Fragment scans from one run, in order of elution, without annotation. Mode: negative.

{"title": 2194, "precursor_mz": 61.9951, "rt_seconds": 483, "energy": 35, "mass_to_charge": [61.9951, 61.9871], "I": [14, 100]}

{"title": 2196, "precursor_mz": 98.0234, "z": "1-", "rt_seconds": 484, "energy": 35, "mass_to_charge": [98.0235, 88.0937, 62.0098], "I": [100, 4, 4]}

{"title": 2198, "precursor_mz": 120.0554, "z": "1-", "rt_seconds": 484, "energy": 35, "mass_to_charge": [120.0555, 103.9193, 79.0289, 65.9972, 65.0132, 61.9871], "I": [100, 2, 4, 1, 3, 5]}

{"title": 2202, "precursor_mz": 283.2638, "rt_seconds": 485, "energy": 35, "mass_to_charge": [283.2642, 61.9871], "I": [100, 1]}

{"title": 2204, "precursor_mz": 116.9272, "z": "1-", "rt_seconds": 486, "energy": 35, "mass_to_charge": [116.9274, 99.9246, 90.0085, 73.0282, 71.0489], "I": [100, 19, 6, 2, 1]}

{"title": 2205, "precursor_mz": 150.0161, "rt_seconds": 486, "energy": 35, "mass_to_charge": [150.0162, 148.0005, 135.0430, 132.0558, 123.0554, 123.0188, 110.0474, 109.0395, 108.0555, 108.0193, 105.0446, 91.0289, 85.0394, 82.0286, 81.0446, 72.9405, 67.0289, 65.0132], "I": [100, 3, 2, 2, 4, 3, 2, 20, 20, 2, 2, 11, 2, 6, 10, 2, 23, 5]}

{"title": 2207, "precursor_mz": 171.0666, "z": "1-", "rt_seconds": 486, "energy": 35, "mass_to_charge": [171.0668, 153.0911, 144.0557, 142.0400, 130.0401, 129.0448, 127.1121, 127.0755, 106.0400, 105.0446, 96.9588, 89.0133, 81.0446, 76.0273, 65.0133], "I": [100, 4, 43, 4, 20, 11, 6, 13, 8, 28, 31, 28, 10, 4, 48]}

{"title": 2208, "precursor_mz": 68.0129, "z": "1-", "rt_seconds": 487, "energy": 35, "mass_to_charge": [68.0129, 65.9973, 57.9455, 50.0024], "I": [100, 3, 1, 40]}

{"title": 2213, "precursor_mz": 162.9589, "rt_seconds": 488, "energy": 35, "mass_to_charge": [162.9592, 140.9771, 136.0505, 135.0440, 122.9664, 121.0508, 120.0555, 120.0429, 97.0393, 95.0602, 82.0398, 81.0446, 80.9155, 78.9177, 66.0085, 65.0133, 61.9871, 56.9946], "I": [10, 27, 14, 3, 39, 60, 8, 2, 3, 4, 18, 4, 3, 2, 3, 5, 15, 100]}

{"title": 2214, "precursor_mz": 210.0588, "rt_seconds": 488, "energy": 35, "mass_to_charge": [210.0589, 183.0667, 170.0121, 156.0559, 156.0115, 141.0005, 134.0273, 124.9903, 101.0004, 93.0337, 92.0492, 91.0415, 80.9637, 79.9559, 64.9690, 63.9612, 61.9871], "I": [100, 6, 2, 3, 54, 71, 1, 3, 1, 1, 8, 1, 1, 1, 15, 14, 4]}

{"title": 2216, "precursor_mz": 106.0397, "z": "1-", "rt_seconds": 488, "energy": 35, "mass_to_charge": [106.0398, 103.9191, 79.0289, 65.0133, 64.9721, 64.0180, 59.9953], "I": [100, 1, 1, 15, 1, 11, 8]}

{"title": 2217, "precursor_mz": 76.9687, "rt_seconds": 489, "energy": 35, "mass_to_charge": [76.9688, 59.9840, 59.9660], "I": [100, 5, 3]}

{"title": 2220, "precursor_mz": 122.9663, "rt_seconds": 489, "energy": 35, "mass_to_charge": [111.0188, 96.0443, 82.0399, 82.0286, 81.0445, 79.9560, 79.0288, 72.8852, 70.0748, 65.0132, 64.0180, 60.9918, 59.9840, 58.0286, 56.9945], "I": [4, 9, 5, 31, 100, 7, 8, 4, 4, 11, 10, 5, 5, 19, 17]}

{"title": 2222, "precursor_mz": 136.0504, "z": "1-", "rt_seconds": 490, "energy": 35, "mass_to_charge": [136.0506, 118.0396, 106.0398, 96.0315, 84.0010, 67.0288, 65.9973, 65.9035, 65.0134, 63.9611, 63.0880, 61.9870], "I": [100, 39, 39, 46, 16, 39, 23, 14, 29, 28, 14, 31]}

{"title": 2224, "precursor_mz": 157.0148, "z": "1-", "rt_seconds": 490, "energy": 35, "mass_to_charge": [157.0152, 134.9721, 134.9604, 130.0400, 116.0244, 115.0290, 113.0597, 93.0527, 92.0493, 91.0288, 90.9701, 89.0133, 79.9799, 79.9560, 78.9720, 74.9926, 65.0133], "I": [78, 3, 1, 22, 1, 7, 2, 44, 12, 3, 100, 3, 5, 1, 4, 4, 8]}

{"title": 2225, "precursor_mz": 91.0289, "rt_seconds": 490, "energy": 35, "mass_to_charge": [91.0289, 75.9610, 74.9896, 72.9919, 66.9839, 65.0133, 64.0180, 64.0055, 59.9661, 50.0024], "I": [100, 2, 12, 1, 1, 1, 5, 1, 1, 22]}

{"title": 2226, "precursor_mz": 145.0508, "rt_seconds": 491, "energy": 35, "mass_to_charge": [145.0510, 122.0905, 118.0399, 100.9245, 85.0317, 77.0133, 63.0815, 56.8973], "I": [32, 3, 100, 7, 3, 5, 3, 3]}

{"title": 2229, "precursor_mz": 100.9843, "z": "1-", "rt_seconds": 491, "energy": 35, "mass_to_charge": [74.9927, 61.9871, 60.9919, 58.0286, 58.0196, 56.9946], "I": [26, 32, 58, 68, 21, 100]}

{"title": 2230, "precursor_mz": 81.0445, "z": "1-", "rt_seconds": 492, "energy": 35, "mass_to_charge": [81.0445, 65.0764, 65.0133, 64.0180, 64.0162, 57.0694], "I": [100, 1, 17, 5, 1, 1]}

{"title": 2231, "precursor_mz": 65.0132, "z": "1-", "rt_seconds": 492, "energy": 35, "mass_to_charge": [65.0133, 64.9785, 64.9691, 64.0054], "I": [100, 1, 1, 2]}

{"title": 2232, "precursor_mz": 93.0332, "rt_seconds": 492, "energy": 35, "mass_to_charge": [93.0333, 76.9941, 74.9895, 73.0103, 66.0336, 66.0166, 65.9973, 65.0384, 65.0133, 64.0054, 56.9351], "I": [100, 1, 2, 5, 1, 1, 4, 2, 7, 1, 1]}

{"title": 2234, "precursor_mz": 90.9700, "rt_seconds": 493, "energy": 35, "mass_to_charge": [90.9701, 75.9611, 74.9895, 65.0133, 64.0180, 64.0054, 59.9660, 59.0126, 50.0024], "I": [100, 3, 22, 4, 9, 3, 2, 3, 44]}

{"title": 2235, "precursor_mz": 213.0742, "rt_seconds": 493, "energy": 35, "mass_to_charge": [213.0779, 157.0150, 156.0114, 149.1154, 148.1121, 147.0998, 146.0965, 142.0040, 141.0005, 137.0463, 136.0427, 93.0526, 92.0493, 66.9647, 65.9684, 64.9690, 63.9612, 61.9871], "I": [100, 2, 2, 12, 2, 7, 1, 5, 4, 2, 3, 3, 3, 1, 1, 20, 10, 1]}

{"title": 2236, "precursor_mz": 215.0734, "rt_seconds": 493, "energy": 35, "mass_to_charge": [215.0736, 171.0193, 159.0108, 158.0072, 149.1155, 148.9609, 147.0999, 144.0081, 143.9997, 142.9964, 139.0417, 138.0386, 93.0527, 92.0493, 66.9648, 65.9570, 64.9689, 61.9871], "I": [100, 1, 2, 2, 14, 2, 9, 5, 5, 3, 2, 3, 4, 3, 22, 11, 1, 1]}

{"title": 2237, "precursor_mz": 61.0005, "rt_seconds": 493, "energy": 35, "mass_to_charge": [60.9919], "I": [100]}

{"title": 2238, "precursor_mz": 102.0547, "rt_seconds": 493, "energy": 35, "mass_to_charge": [102.0548, 100.0394, 73.0282, 66.9242, 61.9871, 50.0070], "I": [100, 6, 85, 5, 95, 5]}

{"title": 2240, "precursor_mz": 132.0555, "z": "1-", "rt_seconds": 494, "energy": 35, "mass_to_charge": [132.0556, 106.0397, 105.0446, 103.9189, 93.0000, 91.0289, 90.0168, 81.0446, 77.0133, 67.0289, 65.0133, 64.0180, 61.9743, 50.0246, 50.0024], "I": [93, 2, 29, 3, 3, 100, 3, 22, 3, 63, 18, 6, 2, 2, 3]}

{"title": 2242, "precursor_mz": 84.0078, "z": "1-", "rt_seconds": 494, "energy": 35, "mass_to_charge": [84.0078, 84.0051, 77.9750, 76.0677, 76.0048, 75.8816, 57.0333], "I": [39, 28, 27, 28, 26, 32, 100]}

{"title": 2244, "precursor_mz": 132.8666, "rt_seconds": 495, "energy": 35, "mass_to_charge": [132.8668, 106.0398, 93.0000, 92.0321, 91.0289, 87.0441, 82.0397, 74.9894, 67.0290, 66.9974, 65.0133], "I": [100, 5, 12, 1, 5, 1, 1, 2, 1, 1, 5]}

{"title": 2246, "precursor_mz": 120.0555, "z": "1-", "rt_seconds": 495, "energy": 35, "mass_to_charge": [120.0556, 111.9874, 104.1195, 103.9189, 88.0674, 86.1145, 84.0890, 79.0289, 64.9930, 61.9871], "I": [100, 2, 2, 2, 2, 2, 2, 4, 2, 10]}

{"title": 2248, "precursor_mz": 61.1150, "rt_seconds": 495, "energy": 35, "mass_to_charge": [60.9918], "I": [100]}

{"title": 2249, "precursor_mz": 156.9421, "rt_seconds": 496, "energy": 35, "mass_to_charge": [156.9425, 134.9722, 130.0399, 116.9274, 115.0290, 113.0597, 93.0526, 92.0492, 91.0289, 90.9701, 89.0132, 79.9800, 78.9721, 74.9926, 65.0132], "I": [6, 2, 18, 1, 5, 1, 41, 8, 3, 100, 2, 4, 3, 5, 5]}

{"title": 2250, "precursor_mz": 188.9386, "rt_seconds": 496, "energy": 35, "mass_to_charge": [188.9386, 182.0340, 171.0656, 162.9593, 162.0663, 150.0164, 148.9611, 147.0665, 142.9100, 127.0755, 120.0555, 106.0398, 103.0580, 73.0282, 61.9871, 59.9841, 56.9946], "I": [99, 3, 4, 7, 7, 5, 15, 11, 6, 3, 5, 7, 3, 3, 10, 20, 100]}

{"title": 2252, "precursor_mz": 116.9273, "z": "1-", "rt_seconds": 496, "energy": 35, "mass_to_charge": [116.9273, 99.9246, 90.9700, 90.0085, 73.0282, 71.0491], "I": [100, 19, 1, 4, 3, 1]}

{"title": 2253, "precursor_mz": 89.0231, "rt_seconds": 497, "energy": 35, "mass_to_charge": [89.0232, 87.0075, 71.0126], "I": [100, 2, 3]}

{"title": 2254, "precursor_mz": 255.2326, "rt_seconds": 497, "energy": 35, "mass_to_charge": [255.2327, 150.0163], "I": [100, 2]}

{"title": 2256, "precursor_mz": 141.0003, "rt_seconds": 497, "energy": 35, "mass_to_charge": [141.0004, 128.0372, 97.9247, 75.9932, 74.9925, 63.9612, 61.9872], "I": [22, 4, 5, 5, 100, 32, 6]}

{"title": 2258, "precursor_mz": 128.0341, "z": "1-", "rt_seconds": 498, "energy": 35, "mass_to_charge": [128.0342, 125.9246, 125.1241, 84.0443, 82.0285, 77.0854, 62.9716], "I": [100, 1, 1, 1, 2, 1, 1]}

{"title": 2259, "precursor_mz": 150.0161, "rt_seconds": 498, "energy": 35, "mass_to_charge": [150.0163, 123.0552, 123.0187, 110.0472, 109.0395, 108.0555, 108.0190, 97.0397, 95.9509, 91.0289, 85.0394, 82.0397, 82.0284, 81.0446, 67.0986, 67.0289, 65.9973, 65.0133], "I": [100, 7, 8, 6, 24, 30, 5, 3, 5, 13, 3, 3, 4, 12, 3, 30, 3, 9]}

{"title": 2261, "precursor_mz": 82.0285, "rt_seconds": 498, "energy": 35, "mass_to_charge": [82.0286, 76.0845, 66.0086, 65.9973, 64.0180, 50.9475], "I": [100, 2, 7, 10, 5, 2]}

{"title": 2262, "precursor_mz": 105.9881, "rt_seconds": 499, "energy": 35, "mass_to_charge": [105.9882, 103.9190, 79.0290, 65.0133, 64.0180, 59.9953], "I": [6, 5, 4, 100, 74, 45]}

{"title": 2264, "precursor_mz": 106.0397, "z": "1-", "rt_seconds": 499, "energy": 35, "mass_to_charge": [106.0398, 103.9189, 79.0288, 65.0133, 64.0180, 59.9953], "I": [100, 2, 1, 15, 9, 13]}

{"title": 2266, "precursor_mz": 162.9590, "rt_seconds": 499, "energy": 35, "mass_to_charge": [162.9590, 140.9770, 136.0506, 135.0441, 122.9664, 121.0507, 121.0395, 120.0556, 120.0435, 97.0395, 96.9871, 95.0602, 82.0398, 81.0444, 80.9155, 65.0133, 61.9871, 56.9945], "I": [11, 33, 13, 2, 42, 41, 7, 6, 3, 2, 3, 3, 11, 2, 2, 4, 17, 100]}

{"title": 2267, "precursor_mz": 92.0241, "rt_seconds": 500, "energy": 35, "mass_to_charge": [92.0241, 75.9504, 72.8952, 65.0132, 50.0024], "I": [65, 3, 3, 100, 5]}

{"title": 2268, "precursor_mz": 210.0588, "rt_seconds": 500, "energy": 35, "mass_to_charge": [210.0588, 186.0373, 183.0667, 177.8485, 156.0558, 156.0115, 146.0964, 141.0005, 134.0099, 132.0115, 124.9902, 99.8834, 92.0492, 64.9690, 63.9612, 61.9871], "I": [100, 2, 6, 1, 2, 59, 3, 62, 1, 1, 1, 1, 7, 16, 14, 5]}

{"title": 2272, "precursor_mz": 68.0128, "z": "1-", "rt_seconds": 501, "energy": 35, "mass_to_charge": [68.0129, 65.9973, 64.0423, 64.0181, 63.9839, 58.6857, 50.0024], "I": [100, 3, 1, 1, 1, 1, 41]}

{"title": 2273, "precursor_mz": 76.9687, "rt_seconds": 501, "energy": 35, "mass_to_charge": [76.9688, 59.9840, 59.9660], "I": [100, 4, 4]}

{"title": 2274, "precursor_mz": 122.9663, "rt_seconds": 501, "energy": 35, "mass_to_charge": [115.9823, 102.9195, 94.9798, 82.0286, 81.0445, 67.0288, 65.0132, 64.0180, 60.9920, 59.9840, 58.0287, 56.9946], "I": [6, 7, 7, 32, 100, 10, 9, 12, 12, 16, 19, 49]}

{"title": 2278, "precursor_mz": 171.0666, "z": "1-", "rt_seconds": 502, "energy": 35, "mass_to_charge": [171.0669, 156.0432, 144.0557, 130.0401, 129.0447, 127.0752, 111.0595, 107.0675, 106.0399, 105.0446, 97.0341, 96.9589, 89.0133, 81.0446, 65.0133, 64.0786], "I": [100, 5, 34, 14, 10, 11, 4, 4, 9, 22, 4, 27, 18, 7, 30, 4]}

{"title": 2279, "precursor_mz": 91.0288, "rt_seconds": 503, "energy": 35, "mass_to_charge": [91.0289, 75.9610, 74.9895, 71.8997, 65.0133, 64.0180, 59.9660, 59.0126, 56.9261, 50.0024], "I": [100, 6, 26, 1, 2, 4, 4, 2, 1, 19]}

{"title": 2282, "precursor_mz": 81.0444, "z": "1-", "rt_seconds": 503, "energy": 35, "mass_to_charge": [81.0446, 65.0133, 64.0181, 61.9934, 53.0056], "I": [100, 16, 4, 1, 1]}

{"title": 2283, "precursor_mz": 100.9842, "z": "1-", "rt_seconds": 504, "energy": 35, "mass_to_charge": [74.9925, 72.9190, 61.9871, 60.9919, 58.0286, 56.9945, 54.0141, 52.0681], "I": [49, 20, 33, 57, 48, 100, 15, 15]}

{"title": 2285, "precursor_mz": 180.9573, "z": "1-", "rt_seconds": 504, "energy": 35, "mass_to_charge": [180.9573, 158.9753, 140.9645, 132.8680, 95.9748, 80.9155, 78.9577, 78.9176, 75.9932, 74.9925, 61.9871, 53.9779], "I": [3, 13, 42, 2, 8, 10, 2, 3, 2, 100, 12, 2]}

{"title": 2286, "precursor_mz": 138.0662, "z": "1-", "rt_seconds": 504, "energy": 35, "mass_to_charge": [108.0205, 96.0556, 80.9639], "I": [44, 17, 100]}

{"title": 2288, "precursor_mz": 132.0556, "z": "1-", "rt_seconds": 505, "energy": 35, "mass_to_charge": [132.0556, 105.8717, 105.0446, 93.0861, 93.0001, 91.0289, 81.0446, 77.0132, 67.0289, 65.0132, 64.0181, 50.0024], "I": [84, 3, 34, 3, 5, 100, 19, 4, 78, 20, 8, 4]}

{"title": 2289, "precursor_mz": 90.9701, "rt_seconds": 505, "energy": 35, "mass_to_charge": [90.9701, 75.9609, 74.9895, 72.9277, 65.0133, 64.0180, 59.9661, 59.0125, 50.0024], "I": [100, 4, 21, 1, 2, 5, 4, 2, 21]}

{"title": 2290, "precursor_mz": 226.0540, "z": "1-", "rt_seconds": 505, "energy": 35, "mass_to_charge": [226.0539, 218.2535, 218.2399, 198.1868, 172.0064, 156.0115, 146.0091, 141.1169, 141.0006, 92.0493, 75.9235, 70.8950, 63.9612, 61.9871, 57.0333], "I": [59, 11, 8, 3, 4, 100, 3, 3, 21, 5, 4, 3, 5, 51, 91]}

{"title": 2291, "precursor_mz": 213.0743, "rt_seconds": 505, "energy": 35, "mass_to_charge": [213.0779, 157.0151, 156.0116, 149.1154, 148.1122, 147.0998, 146.0966, 142.0041, 141.0005, 137.0463, 136.0428, 93.0526, 92.0493, 91.9799, 66.9648, 65.9684, 64.9690, 63.9612], "I": [100, 2, 2, 11, 1, 7, 1, 5, 3, 2, 3, 4, 3, 1, 1, 1, 21, 10]}

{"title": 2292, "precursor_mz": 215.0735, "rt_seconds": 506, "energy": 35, "mass_to_charge": [215.0736, 174.9403, 171.0193, 159.0102, 158.0074, 149.1156, 148.9610, 147.0999, 144.0079, 143.9999, 142.9962, 139.0422, 138.0385, 94.0366, 93.0527, 92.0494, 66.9648, 65.9570], "I": [100, 1, 1, 2, 2, 12, 2, 8, 4, 4, 3, 2, 2, 1, 3, 3, 23, 10]}

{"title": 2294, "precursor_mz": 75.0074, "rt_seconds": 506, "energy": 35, "mass_to_charge": [75.0075, 69.1899, 64.6036, 59.9660, 52.1730, 51.8562], "I": [100, 3, 3, 15, 3, 3]}

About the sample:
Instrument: Q Exactive
Study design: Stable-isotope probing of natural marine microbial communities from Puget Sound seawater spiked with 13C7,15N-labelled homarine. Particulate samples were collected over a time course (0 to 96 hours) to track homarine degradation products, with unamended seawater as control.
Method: HILIC negative mode DDA
Run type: blank
Title: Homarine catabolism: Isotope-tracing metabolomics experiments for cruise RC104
